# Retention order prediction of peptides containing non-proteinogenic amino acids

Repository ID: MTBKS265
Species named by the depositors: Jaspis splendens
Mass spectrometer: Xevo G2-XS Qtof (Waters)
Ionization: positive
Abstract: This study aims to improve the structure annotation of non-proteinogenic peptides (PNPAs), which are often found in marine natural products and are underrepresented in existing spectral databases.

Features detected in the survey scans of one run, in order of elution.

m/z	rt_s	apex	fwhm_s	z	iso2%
741.294	508	5.6e2	1	-	-
300.067	508	4.1e2	1	-	-
714.255	508	4.4e2	2	-	-
739.737	508	2.4e2	1	-	-
729.281	509	4.8e2	1	-	-
756.325	509	4.6e2	1	-	-
743.307	509	4.5e2	2	-	-
111.018	509	4.3e2	1	-	-
796.342	509	2.7e2	3	-	-
216.112	509	2.4e2	1	-	-
375.100	509	3.0e2	1	-	-
302.568	509	2.4e2	1	-	-
1093.348	509	2.3e2	1	-	-
729.296	509	5.2e2	1	1	-
85.077	509	3.2e2	1	-	-
741.246	509	3.7e2	0	-	-
99.513	509	3.7e2	1	-	-
90.513	509	2.9e2	2	-	-
798.332	509	2.9e2	1	-	-
301.573	509	2.7e2	1	-	-
385.106	509	5.2e2	1	-	-
770.309	509	2.4e2	1	-	-
754.329	509	5.5e2	1	-	-
813.345	509	4.6e2	1	-	-
112.021	510	2.8e2	1	-	-
111.027	510	4.1e2	1	-	-
99.517	510	5.3e2	1	-	-
383.593	510	5.0e2	3	-	-
111.021	510	4.3e2	3	-	-
382.094	510	2.4e2	3	-	-
375.111	510	3.0e2	1	-	-
741.305	510	4.8e2	1	-	-
737.732	510	4.5e2	1	-	-
743.297	510	4.4e2	1	-	-
754.302	510	3.8e2	1	-	-
755.324	510	3.1e2	2	-	-
99.509	511	3.1e2	1	-	-
91.507	511	2.8e2	1	-	-
298.040	511	3.2e2	2	-	-
375.105	511	2.4e2	2	-	-
381.598	511	2.3e2	1	-	-
714.266	511	5.0e2	3	-	-
1093.330	511	2.4e2	1	-	-
757.327	511	2.3e2	1	-	-
301.573	511	2.8e2	1	-	-
798.321	511	2.4e2	1	-	-
1094.352	512	2.3e2	1	-	-
99.513	512	4.7e2	1	-	-
300.067	512	2.6e2	1	-	-
755.319	512	2.4e2	1	-	-
298.035	512	4.3e2	2	-	-
100.509	512	3.8e2	0	-	-
740.706	512	3.3e2	1	-	-
385.587	512	2.7e2	1	-	-
1092.844	512	2.3e2	2	-	-
756.329	512	5.7e2	1	-	-
737.729	512	5.2e2	1	-	-
374.105	512	3.0e2	1	2	-
811.328	512	2.8e2	1	-	-
382.588	512	2.5e2	1	-	-
741.316	512	4.7e2	2	-	-
741.238	512	4.1e2	1	-	-
692.235	512	2.9e2	1	1	-
1093.841	512	3.8e2	1	1	-
1092.363	512	3.1e2	1	-	-
85.076	512	2.6e2	1	-	-
300.073	513	3.7e2	0	-	-
695.243	513	2.9e2	1	-	-
385.591	513	2.9e2	1	-	-
814.351	513	2.7e2	3	-	-
732.228	513	5.4e2	1	-	-
1094.878	513	2.9e2	1	-	-
740.720	513	3.7e2	1	-	-
296.037	513	3.7e2	1	-	-
382.089	513	3.1e2	2	-	-
300.066	513	2.5e2	1	-	-
1092.330	513	2.5e2	2	-	-
757.325	513	2.3e2	1	-	-
813.330	513	4.9e2	1	-	-
111.024	513	3.8e2	1	-	-
1093.371	513	3.2e2	1	-	-
798.333	513	3.6e2	1	-	-
303.066	513	3.1e2	1	-	-
692.237	513	2.9e2	1	-	-
796.345	513	2.4e2	1	-	-
756.315	513	5.9e2	3	-	-
1093.852	513	2.8e2	2	1	-
85.080	513	2.7e2	2	-	-
1420.525	513	2.6e2	1	-	-
111.019	513	4.0e2	2	-	-
91.506	513	2.6e2	1	-	-
743.295	514	5.1e2	1	-	-
1448.476	514	2.6e2	2	-	-
414.229	514	2.4e2	1	1	-
1419.531	514	2.6e2	1	-	-
743.242	514	3.0e2	1	-	-
1094.352	514	3.4e2	2	-	-
375.104	514	2.6e2	1	-	-
111.026	514	3.1e2	1	-	-
740.727	514	3.0e2	1	-	-
385.585	514	2.3e2	0	-	-
737.710	515	3.9e2	1	-	-
743.315	515	3.6e2	1	-	-
738.735	515	4.0e2	1	-	-
770.318	515	2.8e2	1	-	-
302.563	515	2.5e2	1	-	-
741.310	515	4.2e2	1	-	-
739.709	515	3.5e2	1	2	-
796.344	515	3.1e2	1	-	-
303.065	515	2.8e2	1	-	-
382.092	515	2.5e2	2	-	-
102.095	515	2.3e2	1	-	-
743.279	515	4.9e2	1	-	-
91.503	515	3.0e2	2	-	-
383.092	516	6.0e2	2	-	-
384.594	516	3.8e2	2	-	-
737.725	516	2.5e2	0	-	-
99.513	516	5.5e2	2	-	-
741.301	516	4.6e2	1	-	-
302.577	516	3.2e2	1	-	-
111.026	516	3.9e2	1	-	-
91.507	516	2.8e2	2	-	-
99.517	516	5.7e2	1	-	-
729.293	516	5.6e2	1	-	-
116.106	516	3.9e2	1	-	-
757.327	517	3.4e2	1	-	-
754.344	517	2.8e2	1	-	-
813.344	517	3.9e2	1	-	-
737.211	517	3.5e2	1	-	-
102.089	517	3.0e2	1	-	-
111.019	517	5.4e2	1	-	-
743.301	517	3.3e2	1	-	-
91.506	517	2.8e2	1	-	-
342.127	517	2.7e2	1	-	-
739.226	517	2.5e2	1	-	-
301.065	517	3.5e2	1	-	-
383.605	517	3.0e2	1	-	-
727.300	517	2.9e2	1	-	-
734.244	518	5.3e2	3	-	-
99.510	518	3.2e2	2	-	-
727.290	518	3.1e2	1	-	-
383.594	518	3.5e2	1	-	-
754.309	518	3.0e2	2	1	-
812.343	518	5.4e2	2	-	-
743.310	518	4.3e2	1	-	-
729.292	518	2.3e2	2	-	-
384.090	518	5.2e2	1	-	-
756.311	518	3.9e2	2	-	-
111.029	519	3.5e2	1	-	-
728.296	519	5.3e2	1	-	-
754.318	519	3.3e2	1	-	-
726.278	519	4.9e2	1	-	-
384.606	519	2.3e2	0	-	-
111.017	519	4.9e2	1	-	-
728.281	519	4.2e2	0	-	-
91.504	519	3.3e2	1	-	-
100.508	519	2.6e2	1	-	-
302.071	519	2.5e2	1	-	-
111.021	520	5.6e2	1	-	-
742.294	520	5.0e2	1	-	-
85.078	520	2.4e2	2	-	-
728.295	520	3.5e2	1	-	-
99.519	520	2.3e2	1	-	-
728.286	520	2.6e2	0	-	-
158.960	520	2.4e2	3	-	-
158.963	520	2.4e2	1	-	-
112.016	521	3.6e2	0	-	-
734.246	521	2.9e2	1	-	-
100.513	521	3.0e2	1	-	-
111.028	521	4.4e2	1	-	-
740.286	521	2.3e2	2	-	-
756.344	521	2.4e2	1	-	-
90.505	521	4.6e2	1	-	-
90.508	522	5.5e2	1	-	-
182.959	522	3.5e2	2	-	-
468.308	523	3.4e2	2	-	-
102.095	523	2.8e2	1	-	-
85.075	523	2.4e2	4	-	-
102.090	523	3.1e2	1	-	-
241.175	524	2.3e2	1	-	-
111.022	524	5.3e2	2	-	-
99.517	524	3.4e2	1	-	-
709.250	524	2.6e2	1	1	-
731.229	525	2.5e2	1	-	-
91.507	525	2.8e2	1	-	-
99.513	525	5.0e2	1	-	-
100.509	526	3.4e2	1	-	-
91.503	527	2.9e2	1	-	-
182.964	527	2.7e2	1	-	-
158.000	528	2.4e2	1	-	-
112.016	528	2.6e2	2	-	-
116.108	528	2.4e2	2	-	-
158.962	528	3.0e2	0	-	-
90.510	528	4.6e2	1	-	-
111.022	528	4.3e2	1	-	-
100.515	529	2.4e2	1	-	-
102.090	529	2.9e2	3	-	-
99.519	529	2.7e2	1	-	-
112.017	529	2.6e2	1	-	-
468.299	530	3.0e2	2	-	-
112.016	531	4.2e2	2	-	-
99.513	531	5.5e2	2	-	-
112.022	531	3.5e2	1	-	-
100.507	532	3.2e2	3	-	-
723.279	532	3.1e2	1	-	-
85.077	532	2.9e2	1	-	-
100.512	532	2.7e2	1	-	-
111.021	532	4.9e2	1	-	-
99.517	532	5.2e2	1	-	-
102.096	533	3.2e2	1	-	-
112.018	533	3.5e2	2	-	-
91.505	533	3.4e2	1	-	-
114.077	533	2.8e2	1	-	-
482.329	534	2.6e2	2	-	-
91.502	534	3.2e2	1	-	-
102.093	534	2.6e2	1	-	-
100.506	535	3.0e2	1	-	-
221.090	535	2.4e2	0	-	-
482.320	535	3.1e2	2	-	-
115.965	536	2.7e2	1	-	-
279.236	536	2.5e2	1	-	-
100.509	536	2.9e2	1	-	-
85.073	536	2.5e2	1	-	-
158.005	536	2.3e2	1	-	-
112.020	536	3.6e2	1	-	-
99.516	537	4.6e2	0	-	-
90.504	538	3.5e2	1	-	-
91.504	538	4.7e2	0	-	-
85.075	538	4.3e2	1	-	-
482.326	538	3.7e2	1	-	-
111.016	539	3.3e2	2	-	-
91.508	539	3.1e2	0	-	-
100.513	539	2.6e2	1	-	-
99.519	540	3.1e2	2	-	-
85.075	541	3.6e2	2	-	-
99.509	541	4.0e2	1	-	-
102.091	541	2.8e2	1	-	-
100.511	541	4.4e2	1	-	-
112.016	542	4.2e2	1	-	-
111.028	542	3.7e2	1	-	-
111.523	543	2.6e2	1	-	-
102.099	543	2.3e2	1	-	-
91.503	543	4.1e2	0	-	-
116.107	543	3.6e2	1	-	-
483.332	544	2.8e2	2	-	-
227.200	544	2.4e2	1	-	-
90.514	544	4.2e2	0	-	-
85.075	544	2.7e2	2	-	-
99.509	544	2.3e2	1	-	-
91.503	544	3.3e2	1	-	-
143.959	544	2.3e2	1	-	-
182.960	545	2.5e2	1	-	-
99.517	545	5.2e2	0	-	-
100.510	545	3.2e2	1	-	-
483.330	545	4.7e2	1	-	-
85.078	545	3.0e2	1	-	-
102.091	545	4.5e2	2	-	-
116.104	546	3.0e2	1	-	-
73.047	546	2.7e2	1	-	-
99.518	546	3.2e2	1	-	-
440.277	546	4.4e2	1	-	-
112.015	546	2.8e2	1	-	-
91.506	546	2.4e2	1	-	-
182.958	546	2.5e2	1	-	-
85.074	546	2.4e2	1	-	-
102.094	546	2.7e2	2	-	-
117.963	547	2.8e2	1	-	-
90.515	547	2.4e2	3	-	-
112.019	547	4.0e2	1	-	-
85.077	547	3.0e2	2	-	-
91.504	548	3.0e2	1	-	-
90.510	548	4.3e2	1	-	-
138.978	548	2.9e2	1	-	-
115.966	549	2.3e2	1	-	-
111.025	550	5.8e2	1	-	-
102.095	551	2.4e2	1	-	-
85.075	551	3.4e2	1	-	-
91.504	551	4.3e2	0	-	-
99.518	551	3.3e2	2	-	-
158.962	551	2.4e2	1	-	-
440.277	551	5.4e2	6	-	-
100.514	552	2.6e2	1	-	-
112.017	552	3.1e2	2	-	-
91.501	552	3.5e2	1	-	-
100.510	553	5.1e2	1	-	-
102.092	553	3.3e2	1	-	-
85.077	553	2.7e2	3	-	-
91.505	553	4.4e2	1	-	-
102.095	553	2.9e2	1	-	-
90.503	553	2.9e2	1	-	-
85.073	553	2.4e2	2	-	-
91.510	553	2.6e2	1	-	-
182.961	554	2.6e2	1	-	-
111.025	554	5.6e2	1	-	-
181.165	554	2.6e2	1	-	-
91.506	555	2.8e2	1	-	-
199.177	555	2.4e2	1	-	-
255.233	556	3.1e2	1	-	-
440.275	556	2.4e2	1	-	-
90.513	556	3.7e2	1	-	-
115.965	556	2.7e2	1	-	-
181.157	557	2.4e2	1	-	-
255.225	557	2.5e2	1	-	-
91.508	557	4.3e2	2	-	-
85.075	557	3.1e2	1	-	-
90.516	557	3.4e2	1	-	-
102.092	557	2.4e2	2	-	-
112.017	558	3.3e2	3	-	-
90.512	558	4.4e2	2	-	-
483.319	558	4.2e2	1	-	-
115.974	558	2.3e2	1	-	-
112.016	559	4.1e2	0	-	-
182.960	559	3.9e2	1	-	-
91.505	559	3.7e2	1	-	-
199.166	559	2.5e2	2	-	-
85.075	559	2.6e2	1	-	-
99.520	559	2.9e2	1	-	-
91.501	560	2.6e2	1	-	-
100.509	560	4.0e2	3	-	-
90.512	561	6.0e2	1	-	-
112.024	561	3.9e2	2	-	-
91.509	561	3.6e2	3	-	-
102.089	562	3.1e2	2	-	-
99.520	562	3.5e2	2	-	-
143.962	563	2.3e2	2	-	-
85.074	563	3.3e2	1	-	-
111.029	563	2.7e2	1	-	-
85.078	564	2.9e2	1	-	-
102.092	564	2.5e2	1	-	-
139.984	565	2.5e2	1	-	-
60.045	566	2.3e2	1	-	-
91.502	566	3.0e2	1	-	-
91.505	567	3.0e2	3	-	-
85.077	567	2.9e2	2	-	-
100.506	567	2.5e2	1	-	-
91.503	567	2.8e2	2	-	-
102.091	568	2.6e2	3	-	-
139.986	568	2.4e2	1	-	-
138.978	568	3.0e2	1	-	-
182.964	569	3.4e2	0	-	-
102.089	569	2.7e2	1	-	-
85.075	570	2.9e2	3	-	-
255.229	570	2.9e2	1	-	-
111.030	570	4.8e2	0	-	-
100.512	570	3.6e2	1	-	-
112.025	570	2.6e2	1	-	-
138.979	570	2.3e2	1	-	-
181.162	570	2.3e2	1	-	-
182.964	570	2.6e2	2	-	-
100.509	571	2.7e2	2	-	-
182.960	571	4.7e2	1	-	-
255.230	571	2.5e2	1	-	-
111.018	571	5.6e2	1	-	-
100.510	572	3.9e2	1	-	-
85.078	572	3.8e2	1	-	-
102.089	572	2.8e2	1	-	-
111.522	572	3.8e2	1	-	-
102.094	572	2.4e2	1	-	-
100.519	573	2.7e2	1	-	-
112.017	573	4.8e2	2	-	-
91.506	574	3.8e2	2	-	-
255.224	574	2.4e2	1	-	-
184.987	574	2.8e2	1	-	-
85.077	574	2.7e2	0	-	-
91.501	574	3.1e2	0	-	-
100.506	574	2.4e2	1	-	-
182.959	574	2.4e2	1	-	-
90.513	575	2.5e2	1	-	-
100.512	575	2.6e2	1	-	-
85.074	575	3.0e2	2	-	-
99.518	576	3.6e2	3	-	-
100.508	576	3.9e2	1	-	-
102.090	576	2.7e2	2	-	-
85.078	576	3.6e2	1	-	-
255.232	577	3.4e2	1	-	-
90.511	577	5.8e2	3	-	-
182.962	577	4.3e2	3	-	-
85.075	577	4.1e2	2	-	-
91.509	578	3.1e2	1	-	-
139.990	579	2.7e2	1	-	-
112.017	580	5.1e2	4	-	-
85.077	580	3.0e2	2	-	-
85.074	580	3.1e2	2	-	-
111.026	580	3.4e2	1	-	-
182.961	581	4.8e2	0	-	-
99.520	581	4.3e2	1	-	-
143.957	581	2.3e2	1	-	-
112.021	581	3.0e2	1	-	-
115.964	581	2.4e2	1	-	-
91.511	582	2.8e2	1	-	-
112.016	582	3.7e2	1	-	-
100.508	582	2.7e2	1	-	-
116.108	582	2.3e2	1	-	-
255.232	582	3.0e2	1	-	-
91.504	583	4.0e2	1	-	-
112.021	583	6.1e2	1	-	-
182.962	583	5.5e2	1	-	-
143.958	583	3.4e2	1	-	-
112.017	583	3.8e2	1	-	-
99.970	583	3.2e2	1	-	-
